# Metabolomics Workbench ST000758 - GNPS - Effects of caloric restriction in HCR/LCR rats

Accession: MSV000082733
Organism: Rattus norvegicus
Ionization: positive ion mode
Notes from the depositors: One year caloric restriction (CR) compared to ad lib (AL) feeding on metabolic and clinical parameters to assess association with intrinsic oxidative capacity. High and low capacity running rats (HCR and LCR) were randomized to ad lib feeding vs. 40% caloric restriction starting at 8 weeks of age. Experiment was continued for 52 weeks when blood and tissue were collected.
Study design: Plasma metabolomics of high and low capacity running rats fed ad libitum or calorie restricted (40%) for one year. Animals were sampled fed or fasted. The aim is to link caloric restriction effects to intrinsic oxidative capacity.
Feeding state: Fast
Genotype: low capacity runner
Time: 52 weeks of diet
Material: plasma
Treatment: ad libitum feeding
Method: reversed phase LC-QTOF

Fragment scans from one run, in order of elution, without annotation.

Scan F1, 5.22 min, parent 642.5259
229.1412 [7] / 257.2426 [2] / 259.2087 [5] / 269.1714 [5] / 277.2166 [5] / 313.2710 [33] / 314.2755 [3] / 331.1200 [2] / 351.2495 [7] / 355.0738 [4] / 369.2541 [2] / 369.3492 [8] / 370.3576 [7] / 371.3543 [4] / 383.3341 [2] / 387.1996 [5] / 397.3819 [3] / 467.3709 [60] / 485.3628 [2] / 507.4034 [100] / 525.4100 [3] / 589.4776 [42] / 607.4356 [3] / 607.4843 [30] / 624.4788 [4] / 625.4324 [7] / 625.4855 [4] / 642.5292 [60]

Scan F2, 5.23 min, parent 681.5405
59.0615 [4] / 59.0712 [1] / 313.0894 [3] / 331.1495 [6] / 343.2625 [1] / 366.3414 [3] / 370.3616 [4] / 383.3271 [11] / 433.1527 [2] / 583.2760 [4] / 621.3199 [7] / 621.4413 [1] / 639.3121 [6] / 646.3063 [1] / 663.4890 [4] / 663.5163 [3] / 664.4354 [3] / 681.5345 [100]

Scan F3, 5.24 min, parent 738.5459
88.1116 [1] / 121.1015 [1] / 165.1258 [1] / 184.0705 [5] / 275.2073 [1] / 293.2109 [16] / 295.2204 [1] / 313.2255 [2] / 331.2419 [2] / 348.2711 [4] / 348.3277 [3] / 367.2442 [1] / 367.3334 [3] / 369.1968 [1] / 369.3392 [2] / 369.3550 [3] / 391.2702 [3] / 411.3082 [20] / 421.2525 [1] / 465.2892 [31] / 605.4803 [38] / 615.4956 [2] / 678.4757 [4] / 685.5601 [2] / 701.5460 [2] / 703.5096 [5] / 721.5096 [11] / 738.5505 [100]

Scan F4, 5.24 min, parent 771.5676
147.1176 [9] / 184.0755 [9] / 213.1493 [6] / 331.1812 [13] / 334.2193 [7] / 349.2074 [6] / 350.1950 [7] / 367.2065 [13] / 367.3358 [71] / 368.3397 [87] / 369.3515 [78] / 370.3539 [90] / 383.3320 [29] / 384.3370 [28] / 385.3421 [9] / 389.2015 [6] / 592.4639 [6] / 700.5223 [8] / 718.4479 [6] / 718.5472 [87] / 736.5569 [100] / 741.9997 [8] / 753.5199 [9] / 753.5571 [6] / 753.5787 [10] / 753.6055 [7] / 754.5171 [6] / 754.5699 [73]

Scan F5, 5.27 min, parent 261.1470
98.9761 [100] / 99.9822 [29] / 116.9833 [15] / 140.0030 [30] / 141.0023 [8] / 141.0405 [14] / 158.9983 [23] / 159.0301 [14] / 160.0012 [28] / 173.0960 [3] / 200.0240 [3] / 201.0984 [14] / 201.1164 [7]

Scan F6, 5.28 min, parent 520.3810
108.0492 [4] / 123.1190 [2] / 135.1235 [2] / 147.1184 [6] / 149.1329 [2] / 151.1487 [3] / 152.0374 [13] / 161.1300 [5] / 163.1484 [3] / 175.1503 [6] / 233.2301 [5] / 243.2125 [5] / 245.2281 [3] / 247.2477 [3] / 259.2408 [3] / 273.2536 [4] / 287.2719 [2] / 313.2950 [3] / 351.2885 [2] / 368.3433 [3] / 369.3514 [100] / 386.3362 [2] / 387.3543 [3] / 485.2825 [2] / 503.3681 [4] / 503.4013 [3] / 520.3818 [22]

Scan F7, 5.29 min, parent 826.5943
184.0735 [19] / 808.5811 [100] / 826.5912 [41]

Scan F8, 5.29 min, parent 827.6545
184.0733 [18] / 185.0759 [3] / 809.5853 [100]

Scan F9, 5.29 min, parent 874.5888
184.0723 [2] / 690.5272 [1] / 691.5255 [11] / 809.5730 [1] / 809.6002 [2] / 815.5100 [16] / 821.5481 [1] / 839.5913 [1] / 856.5421 [1] / 856.5731 [1] / 856.5978 [1] / 856.6235 [1] / 857.5939 [1] / 874.5858 [100]

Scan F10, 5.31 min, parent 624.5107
219.2157 [5] / 243.2147 [3] / 256.1159 [3] / 261.2173 [3] / 261.2304 [4] / 293.2065 [3] / 311.2585 [18] / 313.2733 [3] / 314.2769 [5] / 317.2560 [3] / 335.2589 [22] / 367.3269 [7] / 369.3495 [12] / 383.3278 [3] / 383.3407 [3] / 449.3581 [3] / 571.4706 [54] / 589.4780 [100] / 589.5261 [4] / 606.4830 [4] / 606.5085 [3]

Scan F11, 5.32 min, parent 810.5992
184.0737 [11] / 369.3482 [2] / 774.5709 [1] / 775.5707 [2] / 792.5820 [37] / 793.5790 [1] / 810.5948 [100]

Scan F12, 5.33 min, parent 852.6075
184.0736 [20] / 834.5982 [100] / 852.6078 [78]

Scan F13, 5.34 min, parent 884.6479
184.0738 [24] / 808.5750 [100] / 813.6006 [3] / 824.5058 [5] / 826.5948 [77] / 831.5900 [7] / 834.5931 [9] / 834.6293 [6] / 848.5989 [3] / 849.5448 [5] / 849.6104 [5] / 866.5623 [10] / 866.6201 [8] / 866.6877 [3] / 867.6089 [4]

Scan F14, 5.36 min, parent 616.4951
161.1323 [2] / 369.3516 [100] / 557.1638 [4] / 599.4606 [8] / 616.4933 [34]

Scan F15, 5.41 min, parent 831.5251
163.1113 [2] / 184.0722 [5] / 185.0745 [2] / 186.0747 [1] / 219.1740 [7] / 350.1754 [3] / 369.3534 [1] / 378.1643 [3] / 398.3851 [1] / 540.2677 [2] / 568.3379 [6] / 648.5403 [2] / 702.3735 [3] / 771.5358 [1] / 772.5341 [2] / 786.5030 [49] / 796.5710 [2] / 811.5969 [2] / 812.6119 [1] / 813.6103 [32] / 814.5859 [2] / 828.9406 [1] / 831.5345 [100]

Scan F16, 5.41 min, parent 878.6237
184.0731 [7] / 219.1735 [1] / 369.3540 [1] / 426.3171 [2] / 431.3514 [14] / 550.3807 [1] / 601.5180 [41] / 648.3065 [1] / 703.3848 [1] / 704.3762 [1] / 760.4510 [4] / 819.4551 [1] / 819.5050 [1] / 825.5963 [3] / 843.5469 [1] / 843.6343 [1] / 860.6115 [39] / 861.5440 [11] / 861.7017 [1] / 875.8580 [1] / 878.6119 [100]

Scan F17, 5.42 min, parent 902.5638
339.2941 [5] / 563.4030 [29] / 625.5177 [100] / 867.6118 [3] / 884.6490 [2] / 885.5435 [14]

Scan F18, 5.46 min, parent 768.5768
147.1167 [2] / 161.1319 [2] / 243.2104 [2] / 277.2183 [2] / 333.2052 [2] / 347.1847 [4] / 353.1945 [2] / 365.1938 [9] / 367.3358 [13] / 369.3503 [72] / 382.2092 [2] / 383.2082 [5] / 383.3296 [33] / 384.3318 [2] / 385.3421 [2] / 439.3423 [7] / 477.3217 [6] / 589.4780 [6] / 607.4873 [2] / 609.4374 [3] / 715.5237 [3] / 715.5504 [1] / 733.5433 [24] / 750.5480 [3] / 751.5491 [18] / 768.5753 [100]

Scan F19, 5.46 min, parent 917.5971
163.1107 [3] / 217.1568 [5] / 219.1740 [24] / 279.1555 [2] / 306.1042 [2] / 468.2162 [6] / 469.3582 [2] / 470.3671 [4] / 519.1992 [6] / 524.2695 [17] / 552.3395 [5] / 564.3417 [2] / 575.2686 [7] / 630.3107 [3] / 631.3250 [12] / 686.3729 [3] / 687.3818 [7] / 742.4308 [2] / 742.4571 [2] / 743.4281 [3] / 743.4568 [2] / 759.4578 [3] / 770.5004 [9] / 770.5399 [2] / 799.5100 [2] / 826.4886 [3] / 900.5482 [2] / 917.5977 [100]

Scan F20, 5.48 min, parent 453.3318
88.1108 [2] / 102.1279 [1] / 187.0363 [21] / 435.3815 [5] / 436.2424 [1] / 453.3343 [100]

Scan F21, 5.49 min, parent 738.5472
88.1114 [3] / 147.1217 [1] / 184.0733 [4] / 275.1892 [4] / 293.2087 [16] / 313.2729 [3] / 331.2562 [2] / 352.2200 [1] / 369.3512 [11] / 370.3558 [2] / 383.3268 [2] / 385.3349 [1] / 385.3434 [3] / 411.3142 [22] / 421.2628 [2] / 465.2825 [28] / 605.4730 [35] / 685.5437 [3] / 703.5206 [20] / 703.5906 [3] / 720.5294 [2] / 720.5656 [1] / 721.3886 [6] / 721.4460 [6] / 721.4992 [2] / 721.5291 [13] / 721.6407 [2] / 738.5463 [100]

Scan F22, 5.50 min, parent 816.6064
184.0734 [15] / 219.1729 [2] / 369.3519 [3] / 763.5439 [2] / 798.5986 [83] / 799.4809 [2] / 816.6011 [100]

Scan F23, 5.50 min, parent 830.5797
184.0730 [21] / 185.0780 [4] / 186.0772 [3] / 429.3704 [2] / 777.5802 [3] / 795.5812 [3] / 811.6152 [3] / 812.6040 [100] / 812.6566 [4] / 813.5941 [4]

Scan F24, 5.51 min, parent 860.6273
184.0733 [100] / 185.0765 [16] / 369.3432 [8] / 413.2674 [97] / 414.2671 [48] / 414.2948 [7] / 469.2937 [5] / 469.3602 [11] / 470.3260 [10] / 470.3741 [13] / 533.3846 [7] / 536.5128 [6] / 561.3511 [5] / 605.4704 [7] / 631.4957 [15] / 801.5507 [9] / 802.5754 [7] / 807.6023 [6] / 824.5619 [10] / 825.5718 [23] / 842.5601 [51] / 842.5991 [13] / 842.6436 [12] / 842.6830 [5] / 843.5640 [6] / 843.5943 [6] / 843.6372 [6] / 857.8802 [9]

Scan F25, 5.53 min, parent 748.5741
184.0751 [17] / 341.0941 [10] / 362.1956 [8] / 364.2098 [13] / 365.2155 [7] / 367.3326 [24] / 369.3484 [31] / 380.1979 [7] / 383.3305 [89] / 384.3381 [35] / 385.2755 [8] / 385.3475 [8] / 433.2932 [12] / 435.3095 [16] / 437.3036 [11] / 597.4944 [35] / 615.5057 [6] / 688.5061 [32] / 690.5493 [10] / 695.4973 [15] / 695.5255 [40] / 712.5656 [9] / 713.4889 [9] / 713.5356 [100] / 730.4943 [9] / 730.5453 [49] / 731.4985 [19] / 731.5316 [35]

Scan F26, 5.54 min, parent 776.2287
149.0450 [2] / 184.0729 [2] / 207.0309 [1] / 221.0833 [1] / 223.0628 [6] / 266.9998 [5] / 268.9763 [1] / 281.0503 [16] / 285.0094 [2] / 297.0825 [6] / 299.0605 [4] / 341.0178 [14] / 355.0703 [42] / 359.0297 [3] / 371.1013 [46] / 389.1086 [3] / 415.0367 [3] / 429.0881 [23] / 445.1184 [26] / 503.1066 [16] / 519.1371 [6] / 593.4546 [1] / 717.4402 [1] / 725.1505 [1] / 741.1934 [17] / 776.2315 [100]

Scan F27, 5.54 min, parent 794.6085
184.0728 [33] / 295.2408 [11] / 367.3322 [19] / 369.3534 [46] / 383.3469 [13] / 411.3545 [13] / 465.3515 [59] / 467.3690 [14] / 477.3154 [17] / 477.3374 [13] / 493.3833 [11] / 503.3382 [28] / 505.3517 [11] / 521.3123 [14] / 521.3538 [17] / 573.4749 [12] / 589.4614 [21] / 589.4911 [23] / 615.5010 [12] / 633.4802 [13] / 635.4490 [32] / 659.4910 [21] / 741.5606 [39] / 758.5561 [14] / 759.5732 [95] / 759.6188 [21] / 777.4188 [22] / 777.5807 [100]

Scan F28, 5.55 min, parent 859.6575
184.0725 [51] / 185.0774 [3] / 369.3477 [4] / 413.2634 [100] / 469.3305 [17] / 469.3683 [17] / 764.5170 [3] / 799.5298 [2] / 801.5767 [3] / 806.5864 [3] / 824.5915 [8] / 824.6307 [3] / 841.5553 [48] / 841.6326 [7] / 856.8766 [5]

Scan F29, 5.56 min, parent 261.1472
71.9539 [8] / 98.9759 [100] / 99.9779 [57] / 101.0070 [3] / 116.9832 [3] / 139.9986 [21] / 141.0030 [32] / 141.0388 [14] / 158.9957 [52] / 159.0170 [11] / 159.0357 [28] / 159.9990 [19] / 160.0340 [8] / 177.0127 [8] / 200.0191 [9] / 201.0244 [17] / 201.0593 [13] / 219.0088 [9] / 220.0565 [22]

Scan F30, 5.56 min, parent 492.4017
60.0889 [3] / 100.1118 [3] / 102.1288 [100] / 149.0252 [11] / 165.0849 [3] / 167.9917 [3] / 251.0451 [23] / 251.0615 [9] / 307.1089 [54] / 363.1736 [75] / 389.2945 [5] / 418.3764 [3] / 419.2302 [38] / 419.2522 [17] / 475.2923 [84] / 492.4088 [94]

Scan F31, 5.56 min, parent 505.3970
59.0629 [43] / 59.0727 [6] / 133.0838 [4] / 159.1167 [1] / 368.3387 [6] / 408.3507 [6] / 470.3624 [6] / 470.3859 [15] / 488.3206 [6] / 505.3982 [100]

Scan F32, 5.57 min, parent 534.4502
88.0789 [4] / 88.1130 [100] / 144.1219 [5] / 165.0781 [7] / 327.1829 [2] / 361.1595 [10] / 363.1726 [7] / 369.3444 [3] / 419.2357 [5] / 437.3422 [8] / 439.1301 [22] / 517.2408 [6] / 517.3499 [21] / 534.4489 [90]

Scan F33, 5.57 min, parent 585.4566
59.0637 [8] / 147.1100 [3] / 149.1351 [3] / 195.0355 [6] / 242.1888 [2] / 247.2402 [4] / 367.3354 [38] / 368.3398 [100] / 369.3539 [13] / 370.3557 [21] / 568.4464 [11] / 585.4599 [92]

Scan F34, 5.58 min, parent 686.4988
135.1157 [5] / 147.1131 [3] / 161.1285 [2] / 189.1614 [2] / 233.2242 [2] / 243.2096 [7] / 247.0975 [5] / 257.2289 [3] / 259.2365 [3] / 265.1113 [4] / 369.3504 [100] / 369.6713 [3] / 370.3645 [4] / 371.3560 [3] / 582.4522 [5] / 633.4512 [3] / 651.4634 [16] / 651.4986 [4] / 668.4711 [3] / 668.5350 [3] / 669.4779 [2] / 686.4997 [62]

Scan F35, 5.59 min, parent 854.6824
149.0225 [3] / 184.0732 [20] / 279.1621 [2] / 391.2838 [22] / 408.3203 [2] / 429.3683 [6] / 447.3427 [8] / 577.5128 [2] / 819.5806 [4] / 835.5703 [2] / 836.6091 [100] / 837.5909 [2]

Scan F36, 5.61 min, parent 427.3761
71.0905 [9] / 102.1264 [3] / 139.1091 [5] / 139.1188 [3] / 184.0764 [7] / 185.1188 [100] / 203.1270 [7] / 315.2504 [14] / 410.4000 [16] / 410.4208 [16] / 427.3720 [88]

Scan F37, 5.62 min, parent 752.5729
146.9816 [5] / 184.0699 [2] / 293.2154 [2] / 365.3216 [3] / 367.3347 [16] / 369.3481 [5] / 370.3614 [3] / 381.3175 [3] / 383.3287 [100] / 384.3341 [10] / 385.3422 [3] / 399.3264 [2] / 413.2003 [2] / 425.3333 [3] / 465.2340 [3] / 479.2966 [2] / 502.3243 [2] / 547.4702 [7] / 569.4497 [26] / 605.4645 [3] / 681.5197 [6] / 693.4415 [34] / 699.5005 [4] / 699.5312 [6] / 717.5362 [24] / 734.5568 [2] / 735.5418 [15] / 735.5730 [5]

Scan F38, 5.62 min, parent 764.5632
184.0709 [21] / 293.2076 [20] / 293.2210 [35] / 369.3497 [37] / 370.3512 [17] / 383.3355 [77] / 395.3296 [22] / 437.3126 [27] / 437.3253 [20] / 465.2787 [64] / 473.2826 [16] / 491.2860 [19] / 579.5171 [42] / 579.5401 [24] / 581.4492 [30] / 589.4963 [15] / 605.4773 [52] / 631.4888 [74] / 633.3926 [22] / 711.5273 [15] / 729.5142 [46] / 729.5398 [64] / 729.5767 [15] / 730.5497 [23] / 746.5095 [15] / 746.5447 [27] / 747.5001 [17] / 747.5381 [100]

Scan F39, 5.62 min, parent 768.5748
161.1294 [1] / 184.0720 [5] / 243.2138 [2] / 293.2116 [1] / 329.1768 [1] / 347.1830 [2] / 355.2216 [1] / 365.1944 [4] / 367.3338 [16] / 369.3507 [42] / 371.3511 [1] / 383.1965 [1] / 383.3283 [24] / 384.3334 [2] / 385.3346 [2] / 439.3398 [3] / 467.3661 [1] / 477.3144 [3] / 519.4462 [1] / 589.4811 [2] / 606.4622 [1] / 607.4893 [2] / 697.5130 [1] / 709.4019 [1] / 715.5217 [5] / 733.5339 [17] / 751.5397 [13] / 768.5653 [100]

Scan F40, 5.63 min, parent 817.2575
59.0612 [8] / 179.1085 [13] / 184.0712 [51] / 185.0709 [4] / 187.1481 [3] / 219.1723 [37] / 235.1658 [4] / 293.2144 [6] / 369.3512 [6] / 370.3647 [4] / 526.3057 [13] / 564.3484 [9] / 575.4042 [7] / 582.3468 [5] / 589.5020 [4] / 688.3721 [4] / 688.3906 [11] / 730.5347 [52] / 730.5715 [22] / 757.5487 [6] / 764.5455 [6] / 782.5527 [22] / 799.6000 [100] / 800.5219 [37] / 800.5599 [12] / 800.5878 [4] / 808.0386 [6] / 817.2681 [62]

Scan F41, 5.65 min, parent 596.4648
95.0880 [1] / 98.0600 [1] / 147.1140 [1] / 149.1315 [1] / 161.1266 [1] / 167.0803 [1] / 185.0933 [1] / 210.1107 [1] / 228.1237 [3] / 233.2262 [1] / 243.2095 [1] / 287.2778 [1] / 369.3500 [12] / 370.3692 [1] / 383.3282 [2] / 395.3662 [1] / 411.3578 [1] / 495.2834 [1] / 534.4266 [1] / 551.3287 [1] / 561.4438 [1] / 578.4575 [11] / 578.4999 [1] / 579.4425 [1] / 594.5529 [1] / 594.6028 [1] / 596.4666 [100]

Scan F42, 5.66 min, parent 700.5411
171.1158 [3] / 223.1428 [3] / 239.1694 [2] / 293.2318 [8] / 311.2353 [9] / 317.2184 [4] / 337.2753 [12] / 338.2749 [4] / 339.2792 [6] / 369.3535 [19] / 369.3799 [2] / 383.3319 [16] / 384.3307 [25] / 385.2728 [11] / 395.3455 [2] / 640.4477 [7] / 647.5037 [13] / 665.5104 [100] / 682.5289 [20] / 682.5522 [3] / 700.5375 [76]

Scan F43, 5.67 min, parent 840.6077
184.0737 [13] / 369.3540 [2] / 580.5413 [2] / 782.5679 [2] / 808.5850 [5] / 822.5991 [62] / 840.5992 [100]

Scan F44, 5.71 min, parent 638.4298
88.1132 [13] / 223.0514 [3] / 271.2048 [3] / 279.1117 [3] / 335.1765 [5] / 369.3528 [5] / 453.1195 [5] / 509.1855 [21] / 565.2433 [18] / 585.4962 [2] / 603.4896 [6] / 621.3081 [100] / 638.4330 [79]

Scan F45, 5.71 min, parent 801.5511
203.1428 [7] / 219.1740 [100] / 220.1439 [4] / 566.3573 [2] / 672.3969 [2] / 728.4604 [9] / 784.5221 [40] / 798.9683 [4] / 801.5472 [55]

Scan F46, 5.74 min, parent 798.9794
113.1340 [4] / 149.0236 [24] / 167.0342 [10] / 184.0734 [14] / 261.1483 [5] / 279.1597 [10] / 293.2144 [3] / 367.3363 [4] / 369.3492 [16] / 391.2850 [100] / 395.3722 [5] / 397.3817 [3] / 411.3117 [5] / 465.2799 [4] / 483.3681 [3] / 506.3517 [4] / 507.3638 [7] / 605.4747 [11] / 639.4777 [4] / 703.5123 [5] / 721.5244 [4] / 745.5875 [4] / 763.5330 [3] / 763.5848 [21] / 780.5548 [14] / 780.5828 [10] / 781.5463 [4] / 781.5859 [7]

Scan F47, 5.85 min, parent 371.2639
57.0365 [1] / 57.0773 [1] / 59.0683 [6] / 86.0974 [4] / 93.0667 [1] / 118.9191 [7] / 129.0585 [5] / 136.9307 [4] / 162.9480 [27] / 180.9560 [5] / 199.0185 [3] / 222.0112 [1] / 239.1488 [2] / 240.0272 [4] / 256.2600 [1] / 259.1987 [3] / 264.2733 [14] / 268.2642 [3] / 354.3784 [10] / 362.2586 [31] / 371.2654 [100]

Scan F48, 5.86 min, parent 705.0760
124.9997 [4] / 184.0735 [100] / 185.0762 [18] / 686.5649 [3]

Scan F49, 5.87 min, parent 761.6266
184.0732 [22] / 703.5740 [100]

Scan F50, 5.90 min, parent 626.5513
243.2104 [5] / 261.2203 [15] / 313.2743 [30] / 317.2483 [4] / 335.2587 [18] / 367.3365 [3] / 369.3525 [13] / 573.4855 [76] / 591.4954 [100]

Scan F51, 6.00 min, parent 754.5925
184.0730 [3] / 317.2098 [3] / 335.2217 [3] / 367.3351 [100] / 368.3386 [2] / 369.3495 [10] / 370.3528 [3] / 383.3297 [39] / 384.3342 [7] / 385.3393 [10] / 565.5180 [3] / 683.5398 [11] / 701.5510 [12] / 719.5529 [16] / 736.5820 [2] / 737.5583 [13] / 754.5857 [54]
